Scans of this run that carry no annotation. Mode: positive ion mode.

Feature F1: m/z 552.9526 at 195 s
178.184,0.280
198.936,0.207
204.152,0.228
209.937,0.202
239.121,0.228
290.872,0.197
310.048,0.228
311.022,1.000
313.017,0.741
314.035,0.264
321.015,0.471
326.044,0.332
328.047,0.332
336.041,0.580
338.037,0.197
339.043,0.259
385.924,0.254
540.093,0.249

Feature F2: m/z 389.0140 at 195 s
107.965,0.386
108.910,0.157
121.073,0.322
138.084,0.371
142.087,0.264
147.957,0.314
149.024,0.450
156.098,0.164
167.069,0.322
177.052,1.000
178.057,0.322
195.065,0.471
248.108,0.250
305.085,0.157
312.957,0.229
313.038,0.257
314.194,0.443
330.823,0.229

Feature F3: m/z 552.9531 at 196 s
95.007,0.240
133.093,0.240
209.790,0.274
254.996,0.246
269.015,0.246
276.999,0.251
311.020,1.000
312.024,0.309
313.017,0.600
321.016,0.389
323.022,0.446
326.045,0.726
327.038,0.383
328.039,0.680
336.041,0.360
382.935,0.257
486.884,0.257
538.102,0.263

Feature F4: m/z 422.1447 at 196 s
128.063,0.490
146.980,0.283
177.166,0.330
182.012,0.321
218.907,0.321
220.894,0.359
229.079,0.528
239.134,0.330
247.901,0.283
250.238,0.359
250.890,0.349
295.189,0.377
315.872,0.387
317.938,0.377
331.218,0.274
357.194,0.377
372.269,0.330
390.260,1.000

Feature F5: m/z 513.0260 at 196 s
202.994,0.144
268.090,1.000
269.097,0.139
272.053,0.278
284.875,0.121
314.197,0.103
324.211,0.067
336.181,0.117
337.931,0.206
339.286,0.081
354.840,0.179
364.928,0.144
376.007,0.152
385.795,0.139
386.883,0.081
462.768,0.117

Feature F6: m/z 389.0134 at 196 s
107.046,0.328
120.079,0.305
121.069,0.389
133.064,0.321
134.152,0.328
138.089,0.588
143.939,0.313
149.019,0.481
149.051,0.427
150.063,0.351
160.985,0.397
167.068,0.664
177.054,1.000
178.068,0.427
228.092,0.489
314.187,0.382
314.219,0.336
336.349,0.336

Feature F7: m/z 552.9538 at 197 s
179.841,0.231
266.989,0.236
294.011,0.202
295.014,0.264
297.008,0.202
311.017,1.000
312.020,0.610
313.018,0.894
315.031,0.216
321.014,0.630
323.017,0.476
326.046,0.832
327.053,0.202
328.038,0.361
336.042,0.716
337.054,0.212
349.064,0.216
376.447,0.250

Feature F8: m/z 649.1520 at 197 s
138.090,0.145
193.083,0.059
200.101,0.181
236.942,0.188
270.853,0.122
283.025,0.076
288.925,0.069
336.179,1.000
337.087,0.069
337.188,0.273
338.187,0.132
339.206,0.122
423.381,0.109
429.765,0.066
477.980,0.086
520.770,0.102
544.748,0.079
546.808,0.086

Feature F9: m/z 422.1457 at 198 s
98.095,0.728
117.071,0.546
124.112,0.415
158.065,0.468
183.112,0.415
201.138,0.585
205.865,0.442
221.142,0.468
227.150,0.455
235.978,0.558
251.850,0.520
307.821,0.520
327.210,0.546
333.756,0.481
344.247,0.455
358.242,0.611
390.264,1.000
391.255,0.585

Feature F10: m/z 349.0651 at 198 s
136.905,0.590
159.062,0.590
207.147,0.246
208.039,0.640
219.081,0.361
233.909,1.000
257.034,0.541
262.871,0.443
282.971,0.328
284.940,0.606
346.277,0.623
347.274,0.558

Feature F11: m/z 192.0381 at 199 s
106.066,0.347
107.071,0.992
108.078,0.373
116.930,0.263
122.102,0.390
130.065,0.390
131.071,0.229
132.988,0.398
134.063,0.280
141.919,0.415
148.078,0.475
150.088,1.000
174.087,0.356
181.069,0.313
185.793,0.280

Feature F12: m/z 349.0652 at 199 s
198.934,0.422
215.914,0.562
287.110,1.000
302.857,0.500
325.714,0.797
343.183,0.844
346.277,0.703
346.817,0.469

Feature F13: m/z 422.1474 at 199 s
122.093,0.342
123.044,0.358
156.099,0.417
159.129,0.392
173.143,0.358
177.009,0.358
183.120,0.358
195.076,0.450
200.926,0.350
243.071,0.367
247.143,0.342
249.037,0.367
265.160,0.367
292.320,0.350
389.266,0.467
390.262,1.000
391.293,0.392
392.800,0.375

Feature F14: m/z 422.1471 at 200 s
100.042,0.478
131.089,0.409
155.090,0.400
157.097,0.487
170.102,0.513
179.086,0.470
183.920,0.435
188.923,0.400
192.084,0.409
195.117,0.617
212.064,0.400
223.146,0.452
344.226,0.409
358.235,0.426
367.437,0.513
386.775,0.444
390.262,1.000
391.268,0.461

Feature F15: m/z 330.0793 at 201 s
105.039,0.373
106.064,0.339
110.055,0.373
111.068,0.263
170.022,0.136
172.093,1.000
195.058,0.373
199.073,0.305
208.934,0.365
211.983,0.449
252.902,0.288
253.114,0.229
285.106,0.288

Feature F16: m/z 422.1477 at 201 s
116.107,0.227
124.107,0.193
161.061,0.178
161.128,0.178
167.082,0.197
170.015,0.171
181.099,0.186
205.093,0.182
237.177,0.171
280.755,0.190
282.267,0.227
289.174,0.175
289.221,0.178
340.220,0.182
363.275,0.197
373.275,0.201
390.259,1.000
391.262,0.257

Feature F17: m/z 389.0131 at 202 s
97.028,0.115
121.067,0.095
122.069,0.083
123.078,0.086
125.025,0.094
135.054,0.090
137.057,0.092
139.073,0.113
147.877,0.077
149.061,0.236
152.074,0.095
167.069,0.156
168.069,0.094
177.054,1.000
178.057,0.137
195.064,0.635
197.146,0.081
204.095,0.085

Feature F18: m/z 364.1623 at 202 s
131.080,0.672
135.117,0.707
144.941,0.810
157.906,0.259
168.049,0.086
185.134,0.707
220.021,0.638
260.928,0.500
272.907,0.431
274.883,1.000
306.239,0.914
323.225,0.466

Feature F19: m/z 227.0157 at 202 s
107.044,0.430
111.078,0.484
120.955,0.602
134.941,0.430
138.966,0.452
142.063,0.441
143.958,0.462
147.903,0.226
153.072,0.570
160.057,0.365
170.056,0.290
184.085,0.409
184.972,0.312
185.077,0.419
192.063,0.365
212.070,0.323
213.086,1.000
214.075,0.355

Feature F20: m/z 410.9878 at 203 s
105.020,0.100
130.000,0.183
140.078,0.110
177.025,0.110
182.033,0.134
191.036,0.124
205.991,0.129
217.045,0.419
235.024,0.107
249.072,1.000
250.075,0.241
250.150,0.129
256.055,0.107
258.840,0.132
265.034,0.124
278.941,0.107
287.046,0.124
408.188,0.102

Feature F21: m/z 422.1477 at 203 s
119.051,0.156
137.093,0.085
179.085,0.094
197.134,0.115
210.050,0.084
235.149,0.141
253.232,0.084
271.099,0.090
295.165,0.084
308.194,0.085
316.194,0.088
344.255,0.133
358.236,0.180
372.257,0.093
385.744,0.091
390.263,1.000
391.264,0.292
420.274,0.106

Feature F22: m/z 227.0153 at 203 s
96.900,0.252
114.957,0.388
120.970,0.350
127.966,0.447
138.973,0.252
142.926,0.495
151.008,0.543
170.057,0.602
174.829,0.476
174.987,0.165
181.060,0.583
182.004,0.456
184.066,0.311
184.969,0.330
185.086,0.476
186.089,0.398
196.008,0.388
213.076,1.000

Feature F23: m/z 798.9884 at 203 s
185.053,0.153
195.070,0.115
196.058,0.131
249.077,0.639
379.407,0.125
405.092,0.115
411.123,1.000
412.132,0.137
414.223,0.125
414.245,0.153
424.934,0.106
451.048,0.093
484.813,0.087
511.090,0.093
575.069,0.087
585.039,0.097
684.729,0.143
740.386,0.100

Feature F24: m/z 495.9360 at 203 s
135.905,0.333
140.946,0.375
217.047,0.267
220.991,0.392
226.951,0.283
249.073,1.000
289.016,0.358
305.763,0.250
333.072,0.267
411.120,0.542
413.144,0.167
441.934,0.417
472.175,0.242
479.251,0.350

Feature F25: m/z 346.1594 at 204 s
111.093,0.539
112.924,0.631
116.959,0.584
133.100,0.492
141.850,0.631
162.857,0.738
162.915,0.477
215.090,0.584
252.008,0.646
269.309,0.369
285.188,0.584
303.013,0.523
304.224,1.000
344.260,0.338

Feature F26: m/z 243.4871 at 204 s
97.031,0.264
109.028,0.387
116.937,0.349
130.064,0.292
133.057,0.415
161.013,0.538
165.999,0.490
175.011,0.462
177.041,0.349
187.063,1.000
188.033,0.311
202.091,0.736
203.090,0.387
205.015,0.349
214.953,0.443
216.043,0.481
229.077,0.415
235.021,0.387

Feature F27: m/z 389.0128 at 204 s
121.068,0.116
131.078,0.098
134.856,0.108
139.036,0.096
149.024,0.277
149.059,0.254
149.091,0.098
152.148,0.123
153.070,0.094
165.060,0.139
167.067,0.091
177.055,1.000
178.059,0.135
195.063,0.493
196.073,0.154
227.093,0.098
237.040,0.108
331.023,0.102

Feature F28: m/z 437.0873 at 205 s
190.973,0.543
199.055,0.712
227.113,0.610
265.949,0.712
271.138,0.576
285.161,0.610
307.241,0.780
307.911,0.746
313.021,0.729
319.804,0.763
323.098,0.390
323.201,1.000
328.176,0.746
341.229,0.339
356.158,0.627
362.261,0.559
367.820,0.322
374.954,0.373

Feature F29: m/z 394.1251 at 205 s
106.144,0.304
117.075,0.456
128.070,0.316
131.088,0.468
136.087,0.386
181.101,0.468
182.112,0.368
186.924,0.515
195.117,0.316
197.139,0.351
205.092,0.339
312.197,0.316
330.206,0.637
360.254,0.292
362.234,1.000
363.249,0.392
385.725,0.292
392.277,0.415

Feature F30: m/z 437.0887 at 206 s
105.034,0.711
194.987,0.846
202.957,0.769
203.102,1.000
254.885,0.673
269.074,0.769
290.941,1.000
303.010,0.788
332.350,0.558
342.771,0.654
380.990,0.500
381.087,0.173

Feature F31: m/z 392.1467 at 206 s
149.020,0.539
170.992,0.340
173.138,0.426
195.064,0.411
196.121,0.376
197.134,0.354
244.983,0.354
257.159,0.354
267.141,0.340
297.056,0.404
320.195,0.390
328.223,0.340
356.324,0.468
360.252,1.000
361.246,0.418
362.221,0.383
373.984,0.454
383.676,0.347

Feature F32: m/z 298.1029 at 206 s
109.086,0.521
110.096,0.458
122.096,0.646
122.937,0.417
123.972,0.260
130.114,0.281
132.069,0.198
135.050,0.417
139.998,0.188
140.109,1.000
150.945,0.562
157.018,0.312
187.062,0.396
188.978,0.510
190.063,0.281
195.045,0.469
257.964,0.229
268.894,0.354

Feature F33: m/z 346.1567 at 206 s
101.948,0.296
128.893,0.336
136.972,0.224
143.081,0.088
155.081,0.320
167.083,0.216
189.836,0.368
205.820,0.392
205.908,0.064
245.994,0.432
344.261,1.000

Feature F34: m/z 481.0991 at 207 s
157.052,0.523
213.040,0.493
266.001,0.508
266.871,0.800
278.080,0.600
291.080,0.615
299.996,1.000
333.028,0.462
334.912,0.477
348.859,0.693
356.845,0.831
368.977,0.585
378.841,0.385
387.697,0.446
393.693,0.539
413.726,0.554
438.226,0.508
453.159,0.462

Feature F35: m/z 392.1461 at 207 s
105.068,0.336
137.058,0.768
142.071,0.376
144.091,0.320
149.031,0.328
186.086,0.336
197.952,0.424
219.119,0.328
234.960,0.304
243.931,0.304
295.107,0.360
323.236,0.320
326.249,0.296
330.205,0.352
360.256,1.000
361.240,0.408
362.734,0.376
377.161,0.392

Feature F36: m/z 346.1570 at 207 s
115.055,0.179
117.066,0.126
121.097,0.138
145.102,0.129
148.944,0.170
166.972,0.164
171.116,0.132
187.929,0.186
188.180,0.148
225.105,0.176
225.165,0.138
236.865,0.145
269.087,0.126
282.187,0.129
299.107,0.160
315.762,0.157
341.773,0.151
344.258,1.000

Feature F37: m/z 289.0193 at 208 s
118.013,0.222
134.955,0.422
141.128,0.456
153.915,0.578
159.067,0.322
169.095,0.478
176.221,0.600
183.140,0.056
185.091,0.367
187.064,1.000
201.076,0.433
202.089,0.711
203.085,0.822
204.084,0.567
213.078,0.178
220.988,0.533
228.110,0.311
259.837,0.278

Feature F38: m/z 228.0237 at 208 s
99.964,0.331
106.066,0.154
116.930,0.287
117.083,0.338
137.037,0.221
140.043,0.302
154.076,0.375
163.045,0.331
164.923,0.294
167.033,0.184
183.028,0.243
184.074,0.272
185.085,0.485
194.912,0.346
212.071,0.235
213.079,1.000
214.932,0.213
218.993,0.279

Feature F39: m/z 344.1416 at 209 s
114.094,0.742
117.066,0.984
130.983,0.645
149.129,1.000
155.011,0.677
161.137,0.645
169.090,0.645
171.124,0.871
171.878,0.726
181.111,0.742
183.115,0.694
218.228,0.613
219.892,0.661
237.174,0.807
254.202,0.807
281.880,0.758
305.002,0.919
334.985,0.629

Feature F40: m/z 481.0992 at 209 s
96.923,0.761
175.076,0.218
197.958,0.413
236.118,1.000
267.923,0.544
288.900,0.696
298.107,0.826
303.266,0.565
318.985,0.218
330.692,0.109
351.056,0.783
402.892,0.761
403.020,0.522
407.182,0.239
433.316,0.326
441.997,0.174
452.854,0.500
479.508,0.696

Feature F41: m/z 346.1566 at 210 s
110.095,0.106
128.063,0.112
133.107,0.096
152.150,0.092
157.137,0.088
158.097,0.096
165.832,0.146
169.074,0.090
169.100,0.092
173.136,0.119
184.121,0.094
188.174,0.094
226.178,0.098
240.175,0.106
271.321,0.112
298.197,0.096
340.376,0.112
344.257,1.000

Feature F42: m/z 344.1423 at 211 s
105.069,0.391
114.090,1.000
115.093,0.277
119.088,0.198
131.082,0.254
143.084,0.218
155.084,0.419
159.118,0.274
178.121,0.218
183.115,0.586
185.138,0.246
210.136,0.212
211.149,0.385
212.152,0.268
237.162,0.235
302.204,0.369
304.219,0.215
326.245,0.198

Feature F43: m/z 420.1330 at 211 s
125.058,0.414
125.096,0.431
136.118,0.465
179.111,0.465
191.099,0.439
200.146,0.448
206.100,0.448
221.136,0.439
230.110,0.526
239.734,0.422
240.180,0.491
245.135,0.750
261.173,0.448
295.156,0.414
305.060,0.483
356.210,0.491
390.263,1.000
391.271,0.422

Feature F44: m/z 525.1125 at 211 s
220.979,0.412
245.931,0.662
251.104,0.618
297.893,0.574
332.875,1.000
344.072,0.588
373.029,0.603
386.354,0.471
386.996,0.309
389.761,0.221
395.048,0.618
411.328,0.191
411.821,0.162
414.025,0.529
452.510,0.235
480.728,0.471

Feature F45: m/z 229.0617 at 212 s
98.972,0.345
117.957,0.416
127.896,0.416
133.036,0.372
133.847,0.345
145.937,0.434
154.939,0.301
156.051,0.292
164.984,0.274
170.056,0.354
172.066,0.319
183.071,0.257
184.080,0.363
185.079,0.389
187.062,0.354
212.062,0.212
213.075,1.000
214.078,0.381

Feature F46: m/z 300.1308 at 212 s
107.087,0.764
110.097,0.618
130.932,1.000
142.075,0.928
145.099,0.673
155.088,0.746
169.110,0.855
181.097,0.837
186.945,0.764
200.937,0.673
213.115,0.946
217.751,0.691
225.063,0.727
234.103,0.600
251.183,0.964
253.184,0.891
282.225,0.673
283.225,0.873

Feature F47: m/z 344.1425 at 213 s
114.091,1.000
128.117,0.292
131.084,0.309
133.098,0.387
135.119,0.298
143.088,0.494
145.102,0.577
145.969,0.286
159.114,0.286
171.113,0.292
173.129,0.345
198.947,0.292
208.236,0.298
210.147,0.321
244.164,0.292
303.241,0.292
318.942,0.298
323.190,0.393

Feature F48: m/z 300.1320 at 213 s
101.950,1.000
143.081,0.981
147.009,0.942
155.083,0.731
157.105,0.923
171.120,0.750
184.063,0.788
185.137,0.769
195.117,0.731
208.886,0.923
223.150,0.750
224.878,0.731
236.093,0.865
238.180,0.788
251.174,0.981
253.206,0.884
282.224,0.942
295.175,0.750

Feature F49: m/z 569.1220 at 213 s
153.966,0.109
187.040,0.217
268.956,0.631
334.937,1.000
360.981,0.891
380.066,0.370
452.100,0.283
453.142,0.413
453.286,1.000
459.835,0.370

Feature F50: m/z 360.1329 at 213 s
106.072,0.697
129.049,0.714
145.061,0.786
167.870,0.875
183.058,0.839
205.928,0.822
209.127,0.786
216.912,0.803
218.060,0.697
218.145,0.947
223.162,0.964
228.167,0.803
241.148,0.661
249.159,1.000
253.197,0.732
268.117,0.983
300.872,0.732
345.088,0.750

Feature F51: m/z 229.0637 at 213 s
116.926,0.339
123.961,0.347
136.016,0.240
149.131,0.314
154.064,0.298
171.855,0.240
174.056,0.314
174.119,0.421
184.855,0.264
185.083,0.785
186.083,0.322
189.167,0.132
199.057,0.298
200.064,0.273
203.865,0.347
212.061,0.421
213.075,1.000
214.079,0.488

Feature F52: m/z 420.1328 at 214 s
142.075,1.000
150.998,0.583
166.995,0.633
168.159,0.650
178.075,0.750
181.096,0.850
190.931,0.950
205.985,0.550
217.009,0.700
250.121,0.617
299.086,0.817
309.078,0.583
345.713,0.600
352.885,0.833
384.197,0.650
384.716,0.733
390.260,0.683
417.251,0.567

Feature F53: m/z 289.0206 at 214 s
156.086,0.156
161.134,0.139
172.040,0.133
183.956,0.197
185.081,0.401
187.062,1.000
188.069,0.143
190.074,0.177
190.093,0.204
200.824,0.170
201.082,0.153
202.085,0.779
208.047,0.201
213.076,0.381
214.072,0.136
216.104,0.241
229.105,0.184
245.139,0.163

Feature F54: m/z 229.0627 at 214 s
128.965,0.228
131.001,0.223
133.050,0.245
134.893,0.163
135.013,0.310
155.014,0.272
156.084,0.272
169.061,0.201
184.069,0.505
185.080,0.239
186.097,0.272
187.058,0.239
212.065,0.228
213.077,1.000
213.107,0.130
214.078,0.261
215.090,0.446
216.098,0.234

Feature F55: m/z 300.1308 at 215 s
127.071,0.597
131.080,0.514
151.006,0.583
159.124,1.000
168.098,0.625
173.138,0.542
176.978,0.528
181.988,0.611
185.893,0.597
193.010,0.569
203.913,0.667
211.144,0.472
217.913,0.806
251.187,0.472
252.887,0.542
253.999,0.431
265.199,0.486
272.210,0.667

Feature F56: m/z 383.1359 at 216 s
120.081,0.608
132.083,0.666
139.093,0.753
146.060,0.536
148.037,0.696
150.928,0.623
156.071,0.710
158.098,0.696
162.091,0.507
166.995,0.522
212.108,1.000
218.804,0.666
221.121,0.652
227.062,0.638
239.158,0.522
289.174,0.623
320.847,0.478
360.966,0.623

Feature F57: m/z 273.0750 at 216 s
101.948,0.304
154.999,1.000
173.922,0.391
174.989,0.935
182.929,0.500
198.914,0.674
199.004,0.500
206.914,0.782

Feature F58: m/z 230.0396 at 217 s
131.057,0.097
131.075,0.121
142.063,0.141
154.064,0.148
172.080,0.151
184.073,0.090
185.080,0.173
186.086,0.152
186.089,0.100
187.059,0.219
187.099,0.230
200.069,0.341
201.073,0.100
213.078,0.232
214.083,0.100
215.094,1.000
216.094,0.178
228.108,0.160

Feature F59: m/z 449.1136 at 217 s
100.980,0.151
106.060,0.182
120.161,0.147
122.904,0.202
128.952,0.136
136.076,1.000
137.077,0.415
138.092,0.190
138.174,0.120
173.899,0.159
175.920,0.174
181.961,0.174
215.987,0.151
228.916,0.151
263.882,0.159
324.221,0.120
333.257,0.159
379.135,0.136

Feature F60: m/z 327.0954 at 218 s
117.064,0.514
122.100,0.514
131.062,0.477
136.086,0.523
144.081,0.826
157.085,0.596
158.096,0.743
201.098,0.477
210.125,0.614
213.165,0.450
215.026,0.458
223.034,0.486
223.128,0.477
226.128,0.743
235.122,0.578
237.138,0.468
240.160,1.000
272.178,0.486

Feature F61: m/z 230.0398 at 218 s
170.060,0.236
171.062,0.149
172.076,0.136
173.904,0.104
184.076,0.161
185.082,0.596
186.089,0.306
187.062,0.343
187.097,0.328
198.088,0.098
199.064,0.100
200.069,0.457
201.067,0.127
212.071,0.384
213.078,0.842
214.083,0.287
215.093,1.000
216.098,0.143

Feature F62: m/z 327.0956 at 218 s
118.061,0.517
145.083,0.506
151.954,0.620
156.073,0.517
158.057,0.552
158.105,1.000
159.097,0.540
194.090,0.862
195.101,0.586
198.092,0.575
220.113,0.712
226.118,0.506
234.076,0.712
239.146,0.517
248.139,0.620
264.179,0.506
282.147,0.620
309.190,0.655

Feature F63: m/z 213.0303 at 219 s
97.898,0.127
123.052,0.141
124.940,0.202
129.067,0.225
131.001,0.164
144.077,0.253
155.066,0.141
157.207,0.249
159.042,0.141
169.073,0.216
170.082,1.000
171.083,0.239
186.075,0.136
187.092,0.174
192.944,0.193
196.094,0.146
198.077,0.911
210.921,0.164

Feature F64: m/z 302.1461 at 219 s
117.038,0.893
129.072,0.492
132.995,0.462
133.103,0.800
147.126,0.646
149.133,0.661
152.013,0.661
153.018,0.554
159.116,0.661
161.134,0.908
174.135,0.677
185.125,1.000
190.003,0.677
199.192,0.877
202.135,0.769
238.832,0.508
255.203,0.631
263.155,0.539

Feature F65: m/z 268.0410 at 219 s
116.933,0.526
125.096,0.606
176.073,0.618
185.086,0.777
192.085,0.645
194.092,0.750
196.106,0.592
201.076,0.553
207.088,0.579
213.072,0.566
215.969,0.671
223.103,0.579
234.923,0.579
238.085,0.592
239.092,0.829
250.096,0.540
252.100,1.000
253.101,0.895

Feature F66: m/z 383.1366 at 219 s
138.092,0.906
144.082,1.000
153.891,0.828
158.095,0.750
167.080,0.672
173.125,0.797
180.081,0.625
195.101,0.688
202.090,0.656
216.880,0.750
218.045,0.750
284.180,0.562
302.147,0.609
302.242,0.797
304.188,0.844
338.118,0.594
339.158,0.688
355.248,0.812

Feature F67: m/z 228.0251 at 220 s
129.072,0.030
142.066,0.037
156.078,0.081
157.084,0.054
166.063,0.028
167.068,0.024
168.076,0.023
170.058,0.086
184.076,0.148
185.082,0.592
186.048,0.025
186.086,0.061
187.093,0.026
211.060,0.023
212.070,0.126
213.078,1.000
214.080,0.133
215.092,0.040

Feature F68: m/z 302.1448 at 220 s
101.040,0.226
105.068,1.000
109.103,0.585
121.099,0.679
133.096,0.868
138.914,0.094
149.026,0.302
153.016,0.679
173.120,0.679
174.140,0.906
176.938,0.774
185.124,0.604
187.065,0.792
189.041,0.641
190.143,0.887
245.077,0.906
286.035,0.679

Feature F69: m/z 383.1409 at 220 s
98.859,0.692
133.084,0.730
140.913,0.827
146.101,0.711
168.015,0.846
168.077,0.673
169.984,0.846
173.120,1.000
208.101,0.961
209.107,0.673
228.128,0.884
255.145,0.769
256.941,0.692
280.788,0.711
294.198,0.904
323.058,0.750
328.197,0.961
366.272,0.750

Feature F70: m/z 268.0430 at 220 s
116.928,0.117
131.920,0.275
156.975,0.216
172.984,0.135
188.063,0.263
194.099,0.175
199.021,0.205
202.087,0.257
224.103,0.135
228.107,0.199
228.874,0.240
238.039,0.070
239.095,0.515
250.090,0.164
251.045,0.140
252.104,1.000
253.105,0.322
266.080,0.240

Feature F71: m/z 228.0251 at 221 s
115.054,0.037
128.064,0.025
142.065,0.034
156.081,0.115
157.087,0.057
166.066,0.028
167.071,0.034
170.060,0.088
171.061,0.028
183.072,0.025
184.074,0.241
185.083,0.693
186.087,0.121
198.056,0.026
212.069,0.111
213.078,1.000
214.081,0.154
215.087,0.032

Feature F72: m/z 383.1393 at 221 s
123.041,0.548
125.919,0.398
129.985,0.398
131.074,0.408
144.075,0.570
145.088,0.398
158.099,0.946
158.924,0.430
169.088,0.408
195.100,0.570
209.110,1.000
212.152,0.613
239.091,0.484
244.112,0.398
269.976,0.473
278.157,0.591
299.758,0.441
321.382,0.505

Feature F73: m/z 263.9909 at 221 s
101.947,0.127
104.967,0.103
132.087,0.135
148.071,0.124
154.997,0.116
170.061,0.177
185.079,0.267
186.105,0.127
199.058,0.111
202.083,0.108
203.091,0.116
204.053,0.138
205.902,0.119
213.076,1.000
214.083,0.146
228.099,0.368
249.057,0.225
252.877,0.108

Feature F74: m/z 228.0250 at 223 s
99.960,0.061
105.042,0.056
115.053,0.074
129.069,0.082
156.087,0.092
157.087,0.144
170.060,0.065
183.066,0.059
184.072,0.225
185.026,0.058
185.082,0.741
185.178,0.057
186.085,0.099
205.083,0.069
211.761,0.073
212.068,0.204
213.078,1.000
214.078,0.313

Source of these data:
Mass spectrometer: maXis
Run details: material: 8,8-Dimethyl-10H-pyrano[2,3-f]chromen-2,9-dione; extract: methanol; run type: standard; method: Bruker maXis qTOF, C18, positive ESI, data-dependent MS/MS
Project: Pretwick Phytochemical Library (NIH)
Repository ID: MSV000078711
